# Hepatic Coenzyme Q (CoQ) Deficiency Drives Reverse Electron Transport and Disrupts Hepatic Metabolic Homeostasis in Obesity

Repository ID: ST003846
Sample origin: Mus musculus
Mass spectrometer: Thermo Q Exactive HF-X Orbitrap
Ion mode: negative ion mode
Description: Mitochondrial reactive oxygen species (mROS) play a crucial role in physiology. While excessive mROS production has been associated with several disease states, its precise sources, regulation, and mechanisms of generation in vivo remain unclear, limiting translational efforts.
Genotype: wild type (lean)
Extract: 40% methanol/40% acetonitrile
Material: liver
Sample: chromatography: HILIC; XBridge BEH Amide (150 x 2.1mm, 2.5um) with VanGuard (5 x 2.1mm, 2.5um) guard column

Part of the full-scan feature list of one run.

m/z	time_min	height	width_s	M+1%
259.023	9.77	2.1e6	10	6
232.764	9.82	2.9e5	6	-
247.843	9.84	9.2e5	47	-
245.845	9.84	7.6e5	50	4
338.066	9.84	3.0e5	9	10
158.910	9.84	2.4e5	8	-
223.799	9.84	2.1e5	72	5
426.022	9.88	1.8e6	10	10
672.059	9.90	4.3e6	10	24
335.526	9.90	1.3e6	10	20
611.145	9.90	9.2e5	10	21
305.069	9.90	6.8e5	12	21
336.525	9.90	6.6e5	9	25
675.061	9.90	5.1e5	9	9
694.042	9.90	4.7e5	10	30
627.061	9.90	3.9e5	9	21
180.957	9.92	6.9e5	22	-
182.955	9.92	3.1e5	22	4
269.890	9.92	2.2e5	31	5
136.967	9.92	2.1e5	24	-
333.029	9.95	3.0e5	20	38
203.835	9.97	2.3e5	35	-
667.065	9.99	2.2e5	20	-
242.080	10.01	1.9e6	12	6
249.841	10.01	2.8e5	43	-
168.043	10.04	1.1e6	12	4
136.863	10.04	1.1e6	32	-
259.022	10.08	7.9e6	8	7
341.026	10.08	2.6e5	6	10
134.866	10.12	3.7e6	32	-
132.868	10.12	3.3e6	34	-
156.912	10.12	8.6e5	62	-
234.762	10.12	4.4e5	30	-
230.766	10.12	4.2e5	12	-
114.902	10.12	3.8e5	45	-
158.910	10.12	3.7e5	45	-
112.923	10.15	4.7e5	63	-
232.764	10.19	7.1e5	30	-
230.766	10.19	3.8e5	19	-
402.995	10.33	2.3e5	9	10
131.083	12.72	3.9e5	14	5
154.062	12.72	2.5e5	90	-
136.863	12.72	2.1e5	10	-
123.902	12.74	2.4e5	183	-
176.949	12.86	5.4e5	9	-
236.916	12.86	4.0e5	7	-
178.945	12.86	4.0e5	7	-
90.971	12.86	2.6e5	48	-
234.921	12.86	2.5e5	9	-
136.863	12.86	2.4e5	4	-
238.912	12.89	3.4e5	7	-
96.960	12.96	2.5e5	6	-
194.906	12.98	5.1e6	9	-
116.929	12.98	2.8e6	9	-
195.906	12.98	8.0e5	9	9
143.916	12.98	4.2e5	10	-
192.912	12.98	2.8e5	9	-
236.953	12.98	2.4e5	9	-
272.883	13.00	7.8e5	9	-
117.929	13.00	3.0e5	7	7
99.006	13.05	7.3e5	548	-
96.970	13.05	5.1e5	20	-
181.010	13.05	3.0e5	273	5
204.971	13.07	2.3e5	300	4
119.017	13.16	6.0e5	155	3
154.062	13.16	2.8e5	14	-
76.970	13.19	5.5e5	41	-
123.902	13.19	2.9e5	103	-
136.863	13.38	2.7e5	24	-
145.098	13.66	1.3e6	24	7
114.902	14.10	2.3e5	90	-
132.868	14.15	1.1e6	129	-
134.865	14.15	1.1e6	31	-
156.912	14.15	4.8e5	146	-
136.863	14.15	3.1e5	21	-
112.923	14.15	2.7e5	128	-
232.764	14.15	2.1e5	48	-
98.972	14.60	2.4e5	7	-
217.003	15.44	9.0e6	24	7
174.993	15.46	2.9e6	42	4
299.006	15.46	3.7e5	25	8
98.972	15.46	3.5e5	31	-
201.026	15.46	2.9e5	24	13
256.996	15.46	2.7e5	153	-
176.949	15.49	2.1e5	14	-
132.982	15.51	1.4e6	155	2
90.971	15.51	6.5e5	207	-
194.906	15.53	3.2e6	6	-
116.929	15.53	2.2e6	6	-
143.916	15.53	7.2e5	7	-
195.906	15.53	5.2e5	6	8
99.926	15.53	3.1e5	6	-
272.883	15.53	3.0e5	6	-
117.929	15.53	2.4e5	6	5
96.970	15.56	3.0e5	17	-
132.868	15.65	3.3e5	8	-
166.984	15.70	3.6e5	155	-
76.970	15.75	6.9e5	14	-
132.868	15.75	3.1e5	24	-
76.970	16.44	7.2e5	43	-
76.970	16.99	7.8e5	52	-
132.868	16.99	4.4e5	33	-
232.979	17.81	7.6e5	161	-
172.958	17.83	1.2e7	172	-
232.925	17.83	2.4e6	164	-
173.958	17.83	1.2e6	172	14
174.955	17.83	8.9e5	173	-
292.892	17.83	4.8e5	44	-
292.946	17.83	2.9e5	150	-
155.947	17.83	2.6e5	174	-
234.921	17.83	2.4e5	165	-
155.002	17.92	1.8e6	230	-
116.929	17.92	2.2e5	11	-
154.948	17.94	2.8e6	174	-
196.994	17.94	1.3e6	204	-
310.902	17.94	6.5e5	45	-
233.924	17.94	3.5e5	163	-
256.961	17.94	2.2e5	43	-
101.061	18.04	2.2e5	10	-
94.981	18.06	8.8e6	241	-
176.984	18.06	4.2e5	166	-
96.977	18.06	3.3e5	139	-
254.961	18.06	2.3e5	46	-
134.866	18.06	2.1e5	40	-
76.970	18.22	1.3e6	131	-
95.980	18.22	4.5e5	176	-
203.835	18.36	2.6e5	71	-
205.833	18.36	2.5e5	73	-
82.030	18.64	2.5e5	158	-
119.017	18.80	1.4e6	150	3
147.947	18.80	5.9e5	104	-
134.973	18.80	4.8e5	116	-
149.109	18.80	3.4e5	130	-
103.957	18.80	3.1e5	107	-
149.945	18.80	2.5e5	109	-
269.890	18.93	2.7e5	55	6
114.902	18.96	4.1e5	79	-
234.762	19.11	6.5e5	39	-
134.866	19.25	1.8e6	35	-
132.868	19.25	1.7e6	61	-
232.764	19.25	1.1e6	39	-
230.766	19.25	6.2e5	41	-
245.845	19.25	5.0e5	55	3
136.863	19.25	4.3e5	60	-
180.957	19.25	2.3e5	57	-
134.866	19.46	1.4e6	11	-
154.948	21.54	2.4e5	13	-
